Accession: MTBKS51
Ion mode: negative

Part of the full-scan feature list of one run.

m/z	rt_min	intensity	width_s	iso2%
304.714	17.87	9.6e1	2	-
306.759	17.87	4.4e1	3	-
201.804	17.88	2.8e2	3	-
158.849	17.88	1.2e2	3	-
302.718	17.88	6.9e1	2	-
198.815	17.88	6.5e1	4	-
163.845	17.88	6.1e1	4	-
196.816	17.88	6.0e1	2	-
312.742	17.88	5.4e1	2	-
164.838	17.88	3.3e2	4	-
176.839	17.89	8.7e1	3	-
141.869	17.89	7.5e1	5	-
126.884	17.90	9.1e1	8	-
279.773	17.90	5.3e1	3	-
163.849	17.90	5.1e1	6	-
206.834	17.90	4.6e1	5	-
179.846	17.90	4.3e1	3	-
125.875	17.91	1.6e2	6	-
127.873	17.91	1.2e2	6	-
287.799	17.91	5.3e1	4	-
136.873	17.93	4.3e1	5	-
170.872	17.93	4.2e1	4	-
172.870	17.94	5.2e1	6	-
420.788	17.94	3.9e1	14	-
136.911	17.94	7.3e1	9	-
253.843	17.94	6.3e1	3	-
180.900	17.96	7.9e1	9	-
297.831	17.96	5.4e1	7	-
134.870	17.96	4.4e1	4	-
262.862	17.97	1.0e2	17	-
352.854	17.97	7.6e1	15	-
541.708	17.97	5.0e1	5	-
379.791	17.97	3.9e1	8	-
180.902	17.98	8.2e1	7	-
570.715	17.99	8.4e1	13	-
145.932	17.99	5.0e1	16	-
190.930	17.99	1.6e2	13	-
307.857	17.99	9.5e1	7	-
615.706	17.99	5.0e1	6	-
525.707	17.99	4.8e1	6	-
